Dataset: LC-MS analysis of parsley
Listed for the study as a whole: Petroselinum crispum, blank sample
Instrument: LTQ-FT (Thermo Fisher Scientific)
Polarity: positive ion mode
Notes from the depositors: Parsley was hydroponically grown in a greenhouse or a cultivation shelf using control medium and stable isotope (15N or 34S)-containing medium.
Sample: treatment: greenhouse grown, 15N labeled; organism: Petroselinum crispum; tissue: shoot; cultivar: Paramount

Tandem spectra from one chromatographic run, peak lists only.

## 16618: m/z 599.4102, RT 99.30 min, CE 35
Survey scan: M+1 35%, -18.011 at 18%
581.573 100
541.392 77
523.431 42
377.317 40
209.181 34
417.332 32
429.429 31
515.272 30
563.632 28
351.090 28
465.493 28
339.132 24
359.259 23
455.527 21
499.211 20
519.308 19
249.131 19
221.002 18
553.216 18
337.406 18
557.727 18
374.920 17

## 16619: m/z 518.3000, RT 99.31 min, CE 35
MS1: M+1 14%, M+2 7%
320.982 100
482.838 42
482.110 12
309.101 7
264.967 5

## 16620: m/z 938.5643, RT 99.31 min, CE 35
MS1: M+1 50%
904.343 100
418.384 89
805.524 85
867.172 77
605.050 67
776.220 60
686.484 59
640.648 57
624.247 57
384.138 43
687.747 40
879.519 38
461.401 38
493.397 34
509.892 31
751.669 30
907.219 30
279.258 28
419.246 28
546.504 23
770.078 23
920.576 22

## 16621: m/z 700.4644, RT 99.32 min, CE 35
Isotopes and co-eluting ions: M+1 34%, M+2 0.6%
504.430 100
648.491 48
503.387 45
666.007 32
647.822 32
683.600 20
682.494 9
643.611 8
601.278 6
627.016 5
471.366 5
571.219 5
636.696 5
511.549 4
555.350 4
408.880 4
641.635 4
367.136 4

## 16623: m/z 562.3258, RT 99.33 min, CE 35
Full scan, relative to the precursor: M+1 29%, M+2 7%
365.062 100
526.857 26
264.945 12
308.983 10
234.969 7
526.203 6

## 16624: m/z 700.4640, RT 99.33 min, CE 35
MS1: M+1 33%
503.410 100
647.410 52
665.137 19
629.517 5
485.329 5
309.241 4

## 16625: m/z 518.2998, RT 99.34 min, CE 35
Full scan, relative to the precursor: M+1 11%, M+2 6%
321.034 100
482.904 35
482.258 14
264.985 8
352.747 8
500.608 8
308.977 7
232.971 5

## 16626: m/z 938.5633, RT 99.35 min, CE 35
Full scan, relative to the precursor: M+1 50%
418.208 100
417.084 83
904.375 78
809.791 71
432.320 70
891.758 62
657.829 55
905.700 49
756.741 45
686.608 41
340.111 35
790.003 35
537.610 30
921.696 28
835.623 25
776.574 21
903.769 20
687.818 19
879.854 17
625.579 17

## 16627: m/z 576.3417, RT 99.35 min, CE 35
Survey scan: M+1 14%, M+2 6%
365.106 100
265.066 16
234.942 14
309.098 14
191.095 13
221.093 9
277.103 8
189.054 7
557.671 6
279.177 5
558.444 5
526.912 5

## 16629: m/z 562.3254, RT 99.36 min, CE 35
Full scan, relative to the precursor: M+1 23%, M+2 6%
365.067 100
526.820 30
264.948 12
308.989 10
235.039 7
526.076 5
191.103 5
352.892 5

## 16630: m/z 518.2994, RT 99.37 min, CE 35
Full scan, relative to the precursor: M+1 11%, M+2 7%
321.145 100
482.821 45
309.023 7
265.006 7
500.304 7
353.029 6
500.973 5

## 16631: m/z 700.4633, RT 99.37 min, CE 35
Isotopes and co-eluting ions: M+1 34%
503.422 100
647.344 55
665.294 19
485.333 5
309.273 4
664.578 4

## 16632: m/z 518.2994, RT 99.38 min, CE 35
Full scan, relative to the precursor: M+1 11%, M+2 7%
321.060 100
322.093 86
483.751 82
482.766 24
501.764 12
353.703 10
266.099 9
265.014 8
310.102 7
500.381 5
232.972 5
309.208 5

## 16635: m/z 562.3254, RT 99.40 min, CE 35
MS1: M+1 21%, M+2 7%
365.139 100
526.810 31
309.094 12
265.125 11
234.980 8
525.997 6
191.135 4
352.748 4

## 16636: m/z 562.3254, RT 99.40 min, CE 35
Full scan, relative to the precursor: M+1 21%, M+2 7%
365.093 100
526.749 41
264.997 10
309.027 8
235.053 6
366.218 5
352.834 4
544.712 4

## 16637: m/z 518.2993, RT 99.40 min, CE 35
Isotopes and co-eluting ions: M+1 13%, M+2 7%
322.055 100
320.976 90
483.922 78
501.691 20
483.030 19
266.033 11
310.046 11
353.804 7
233.032 6
264.954 6
268.333 5

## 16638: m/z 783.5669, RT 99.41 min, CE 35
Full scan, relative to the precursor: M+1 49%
521.394 100
503.343 83
653.374 36
502.332 31
443.297 19
765.788 18
591.554 16
490.283 14
635.201 14
390.849 13
584.856 13
691.541 13
465.473 12
677.477 11
599.300 10
425.383 10
234.877 10
593.192 9
725.357 9
302.090 8
339.268 8
504.237 8

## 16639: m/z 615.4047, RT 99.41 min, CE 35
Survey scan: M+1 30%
598.370 100
558.422 41
430.416 14
330.376 7
429.470 5
540.591 5
510.611 4
580.448 4

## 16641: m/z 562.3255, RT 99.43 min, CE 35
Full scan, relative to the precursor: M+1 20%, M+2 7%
365.083 100
526.771 44
265.003 10
309.014 9
366.111 9
234.968 6
352.772 5

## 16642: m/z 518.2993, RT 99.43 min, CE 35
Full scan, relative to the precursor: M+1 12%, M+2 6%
322.137 100
321.006 97
483.945 73
483.184 19
265.975 10
310.121 9
353.767 8
265.006 6
233.036 6
352.961 5
500.597 5
308.951 4
482.461 4

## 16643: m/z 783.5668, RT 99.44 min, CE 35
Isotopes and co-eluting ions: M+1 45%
503.330 100
521.407 57
747.097 13
399.152 13
403.363 13
553.511 10
765.621 10
738.979 9
532.120 8
621.884 8
584.896 8
371.375 7
533.279 7
323.312 7
537.334 6
651.729 6
593.514 6
755.243 5
504.008 5
407.022 5
605.043 5
310.706 5

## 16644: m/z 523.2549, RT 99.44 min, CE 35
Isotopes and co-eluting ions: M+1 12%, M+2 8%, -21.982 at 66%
505.346 100
504.245 85
479.355 77
322.082 76
323.117 74
486.288 70
487.057 57
463.063 55
261.046 55
433.392 51
282.959 48
359.402 46
341.111 41
268.915 39
325.368 35
461.078 30
449.076 30
434.469 29
235.038 28
361.301 25
259.242 24
352.388 24

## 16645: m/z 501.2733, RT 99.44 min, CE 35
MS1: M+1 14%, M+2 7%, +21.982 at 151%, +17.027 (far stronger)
483.307 100
482.106 58
443.199 42
343.263 38
457.398 35
439.899 34
307.252 34
391.469 32
313.329 32
319.372 30
297.332 30
255.157 29
355.056 29
373.311 28
147.922 26
239.266 26
441.442 24
484.233 24
259.203 23
214.901 23
453.438 20
413.231 19

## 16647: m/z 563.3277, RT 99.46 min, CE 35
365.084 100
526.842 37
265.014 10
309.025 8
366.221 7
235.032 6
352.772 5
526.076 5

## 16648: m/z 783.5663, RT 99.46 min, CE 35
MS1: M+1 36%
521.390 100
503.437 99
765.304 66
653.378 29
747.345 24
621.358 23
541.348 18
723.539 18
555.355 16
593.215 15
599.495 14
439.283 14
605.260 11
689.278 10
537.152 10
509.257 10
633.187 10
600.901 10
519.429 9
283.308 9
641.413 7
679.892 7

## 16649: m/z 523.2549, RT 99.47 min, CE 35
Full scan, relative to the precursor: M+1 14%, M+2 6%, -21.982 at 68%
323.075 100
505.344 98
433.156 96
261.200 76
486.992 74
434.353 42
488.084 39
504.435 27
270.271 25
339.135 21
413.141 21
503.409 20
387.229 17
480.371 17
393.228 16
324.308 15
477.256 14
380.190 13
407.344 13
321.102 12
494.280 12
479.128 12

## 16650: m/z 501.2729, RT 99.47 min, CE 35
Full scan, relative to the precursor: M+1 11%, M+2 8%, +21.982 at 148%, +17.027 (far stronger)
483.374 100
443.396 55
283.216 31
458.543 25
341.399 24
349.415 21
401.481 20
444.988 19
245.058 16
355.168 15
369.919 15
441.312 15
434.348 14
267.073 14
387.203 13
196.159 13
287.152 12
300.323 12
473.516 11
425.097 10
427.244 10
372.347 9

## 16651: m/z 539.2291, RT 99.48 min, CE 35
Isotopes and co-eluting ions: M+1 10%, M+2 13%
521.257 100
483.410 20
481.532 19
409.354 17
313.372 17
281.348 16
365.409 14
159.207 12
479.441 12
475.109 11
502.355 11
345.147 11
377.387 11
446.076 11
493.496 9
507.554 9
373.686 8
489.285 8
299.997 8
480.798 8
153.099 7
373.053 7

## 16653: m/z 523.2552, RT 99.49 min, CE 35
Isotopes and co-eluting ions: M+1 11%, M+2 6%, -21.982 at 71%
323.284 100
504.427 80
487.119 69
505.512 55
324.326 45
433.145 32
322.125 31
325.217 27
486.313 26
298.121 26
261.092 24
484.899 18
361.199 15
355.411 15
483.307 14
284.266 14
313.124 13
391.336 13
434.341 12
399.310 12
354.354 9
415.838 9

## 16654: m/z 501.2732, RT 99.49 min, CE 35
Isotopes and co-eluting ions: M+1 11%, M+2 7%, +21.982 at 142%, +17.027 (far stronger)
483.407 100
329.271 44
442.693 27
409.323 27
417.392 24
336.808 24
319.284 21
401.284 21
407.049 21
197.231 20
371.164 19
375.777 19
285.236 17
334.232 17
295.357 16
279.049 16
429.350 15
308.907 14
369.454 14
315.251 12
439.259 12
237.147 12

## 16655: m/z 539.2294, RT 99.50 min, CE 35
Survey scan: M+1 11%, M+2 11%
520.537 100
521.427 73
477.394 35
425.345 35
282.260 31
353.204 24
168.838 22
371.413 21
406.068 20
450.977 20
220.869 19
189.190 18
367.396 17
508.295 17
355.402 16
281.150 15
403.050 15
190.877 15
401.164 14
267.319 13
478.340 13
502.601 11

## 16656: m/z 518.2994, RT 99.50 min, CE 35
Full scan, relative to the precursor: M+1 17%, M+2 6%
321.058 100
484.854 92
323.145 59
322.234 51
484.131 26
502.608 16
266.984 15
311.045 13
354.927 10
190.979 7
296.355 6
266.129 5
233.114 5
354.202 4
270.336 4

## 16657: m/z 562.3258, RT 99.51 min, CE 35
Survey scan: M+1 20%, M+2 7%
365.064 100
366.093 80
527.758 49
367.146 41
528.857 41
234.859 10
311.086 10
266.970 10
310.076 10
265.102 10
265.948 9
191.025 6
545.798 6
353.777 5
309.092 5
235.965 5
526.842 4
277.072 4
279.092 4

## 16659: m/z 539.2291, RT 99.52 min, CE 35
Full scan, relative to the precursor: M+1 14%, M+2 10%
521.405 100
520.343 76
479.276 51
481.336 36
351.314 35
379.429 31
296.306 24
503.276 23
297.207 21
311.171 21
349.249 21
496.554 20
365.187 18
413.298 17
510.561 17
431.496 16
502.369 16
323.847 15
303.237 15
236.818 15
341.164 15
209.132 13

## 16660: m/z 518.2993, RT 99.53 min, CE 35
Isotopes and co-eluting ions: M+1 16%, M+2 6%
321.045 100
484.896 77
323.075 73
322.076 47
484.273 30
502.699 14
354.763 14
311.108 13
267.042 11
483.661 9
501.919 5
232.832 5
412.211 4

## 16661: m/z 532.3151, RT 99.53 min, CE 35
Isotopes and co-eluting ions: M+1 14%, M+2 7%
321.062 100
265.079 19
232.860 15
309.105 10
189.094 8
483.035 7
482.419 6
191.102 6
352.834 4

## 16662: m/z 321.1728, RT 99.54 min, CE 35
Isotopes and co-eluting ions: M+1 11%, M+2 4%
144.985 100
232.959 67
189.033 28
191.113 22
147.069 18
235.125 14
277.101 13
102.908 10

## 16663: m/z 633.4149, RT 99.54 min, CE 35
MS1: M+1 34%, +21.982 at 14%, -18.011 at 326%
615.327 100
597.712 25
433.291 19
616.310 17
455.177 15
523.324 14
475.440 13
545.530 12
388.748 11
445.355 11
315.182 11
573.425 10
527.573 10
574.474 9
515.438 9
589.418 8
536.407 8
479.923 8
309.078 8
365.250 8
411.125 7
451.229 7

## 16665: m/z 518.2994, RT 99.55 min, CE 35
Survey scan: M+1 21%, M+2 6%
321.133 100
484.960 66
323.128 56
322.241 43
484.334 37
502.163 13
267.115 12
311.116 9
354.853 8
233.091 8
266.084 5
502.881 5
354.020 5
234.986 4

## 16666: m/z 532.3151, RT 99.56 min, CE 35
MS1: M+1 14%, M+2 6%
321.029 100
265.007 20
233.039 13
482.843 13
309.065 11
189.053 6
191.082 6
352.739 5
221.108 4

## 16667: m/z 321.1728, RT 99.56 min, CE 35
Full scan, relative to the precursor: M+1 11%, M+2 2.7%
145.062 100
232.946 63
188.983 41
146.952 22
190.999 16
277.024 15
234.972 15
102.915 11
303.250 5

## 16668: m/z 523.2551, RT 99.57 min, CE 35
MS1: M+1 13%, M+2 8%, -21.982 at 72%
434.447 100
433.117 70
261.166 48
435.385 43
487.078 36
505.230 33
423.723 22
506.512 21
514.969 21
361.751 20
323.949 18
297.067 17

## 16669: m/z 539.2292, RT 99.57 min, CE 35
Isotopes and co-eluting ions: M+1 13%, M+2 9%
522.459 100
521.265 66
524.550 24
237.067 15
434.028 14
306.053 13
252.792 13
288.238 12
376.435 12
377.296 10
342.154 10
205.783 9
479.990 9
413.086 9
437.287 9
373.256 8
481.347 7
257.296 7
350.336 7
496.507 6
503.056 6
466.351 6

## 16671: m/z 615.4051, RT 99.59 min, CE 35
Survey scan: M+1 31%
597.402 100
557.441 26
429.334 17
389.287 5
579.471 5
261.207 5
221.272 5

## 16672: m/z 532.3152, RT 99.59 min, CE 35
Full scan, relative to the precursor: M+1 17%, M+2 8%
321.104 100
265.050 19
232.936 15
482.939 12
309.109 12
189.053 8
191.061 6

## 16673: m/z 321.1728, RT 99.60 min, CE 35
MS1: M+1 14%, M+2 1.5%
144.983 100
232.947 60
189.146 20
146.919 20
190.994 19
102.955 13
277.038 8
235.141 7

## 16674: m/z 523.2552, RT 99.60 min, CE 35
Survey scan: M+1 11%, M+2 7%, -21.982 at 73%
433.235 100
506.441 90
360.914 56
323.251 55
270.768 46

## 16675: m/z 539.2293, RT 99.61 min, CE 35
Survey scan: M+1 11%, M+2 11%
522.341 100
521.391 76
495.356 27
288.253 25
258.069 24
523.272 24
481.418 22
421.343 21
314.046 21
283.228 20
491.052 18
363.190 18
450.068 17
323.052 17
370.067 12
400.163 12
506.321 12
455.455 10
484.923 10
344.293 10
309.165 10
423.444 10

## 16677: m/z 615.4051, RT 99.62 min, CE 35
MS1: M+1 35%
597.323 100
557.332 20
429.270 18
261.143 5
221.113 5
377.209 5
539.459 5
445.545 4
299.116 4

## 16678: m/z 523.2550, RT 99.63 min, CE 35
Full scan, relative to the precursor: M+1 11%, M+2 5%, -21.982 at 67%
434.275 100
433.363 95
480.253 44
261.200 36
506.428 36
479.310 20
309.185 20
507.128 17
271.308 17

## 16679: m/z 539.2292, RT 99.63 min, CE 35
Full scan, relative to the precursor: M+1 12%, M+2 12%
522.380 100
466.543 47
323.289 36
349.074 35
377.464 33
406.219 32
480.488 28
438.729 27
521.046 27
296.245 26
411.407 25
495.440 25
161.209 22
288.203 22
327.968 21
521.705 21
270.243 20
272.793 19
423.199 18
395.178 17
493.400 16
301.247 16

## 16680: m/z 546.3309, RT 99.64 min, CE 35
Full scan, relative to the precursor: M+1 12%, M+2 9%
294.321 100
321.064 96
527.285 34
482.914 27
189.126 18
448.522 16
528.418 15
271.979 13
502.980 12
486.664 10
196.189 9
530.991 8
265.162 8
378.742 8
364.372 7
308.850 6
472.383 5

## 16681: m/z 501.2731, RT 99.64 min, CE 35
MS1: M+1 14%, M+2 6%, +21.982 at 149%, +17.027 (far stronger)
277.030 100
189.065 25
485.024 8
467.125 7
484.276 5

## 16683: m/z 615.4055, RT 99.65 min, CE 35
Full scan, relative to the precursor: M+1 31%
597.417 100
557.453 20
429.386 16
261.203 6
377.268 5
299.338 5
447.338 4
389.284 4
579.413 4

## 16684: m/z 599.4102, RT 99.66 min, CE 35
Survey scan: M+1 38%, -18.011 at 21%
581.393 100
431.303 33
377.235 30
563.540 19
541.402 19
417.185 16
209.166 14
557.578 11
499.501 9
365.344 9
459.413 8
391.420 8
523.379 7
285.222 7
325.188 7
287.316 7
247.242 6
263.284 6
379.173 6
395.337 6
311.025 6
373.198 6

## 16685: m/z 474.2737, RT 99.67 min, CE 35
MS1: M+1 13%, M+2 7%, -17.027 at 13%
276.992 100
438.539 22
367.107 14
439.171 9
455.299 7

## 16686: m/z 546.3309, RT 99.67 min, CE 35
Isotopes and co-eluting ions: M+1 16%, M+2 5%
296.318 100
321.001 8

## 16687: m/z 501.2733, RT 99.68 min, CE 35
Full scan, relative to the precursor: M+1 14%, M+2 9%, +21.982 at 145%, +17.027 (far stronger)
277.091 100
189.030 27
366.928 8
484.586 7
309.064 6
453.426 4

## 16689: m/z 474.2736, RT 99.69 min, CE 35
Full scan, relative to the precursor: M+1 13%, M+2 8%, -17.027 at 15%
277.036 100
456.687 31
367.060 25
438.843 23
366.406 16
189.058 8
456.042 6

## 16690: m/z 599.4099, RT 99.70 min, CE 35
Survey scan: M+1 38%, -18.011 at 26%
581.464 100
377.311 22
431.373 21
563.428 18
417.422 17
209.180 13
541.559 13
557.498 10
499.451 10
459.388 9
365.302 9
413.405 8
233.183 8
523.422 7
273.174 7
299.132 7
247.199 6
261.230 6
301.181 6
373.233 6
249.150 5
311.170 5

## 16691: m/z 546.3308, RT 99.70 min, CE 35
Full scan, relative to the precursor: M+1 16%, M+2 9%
296.330 100
294.331 7
321.146 7

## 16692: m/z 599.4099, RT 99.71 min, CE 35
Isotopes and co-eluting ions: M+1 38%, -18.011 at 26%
582.387 100
583.198 39
564.502 26
378.317 23
432.410 22
542.413 15
558.381 14
418.355 11
380.418 11
377.420 10
524.323 10
265.214 10
365.406 9
526.223 9
314.195 9
352.313 8
540.359 8
460.269 8
330.823 8
350.106 7
557.295 6
324.188 6

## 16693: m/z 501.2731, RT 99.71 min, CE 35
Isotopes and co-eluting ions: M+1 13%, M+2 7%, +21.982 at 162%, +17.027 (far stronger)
276.993 100
189.114 37
366.859 5
309.072 4
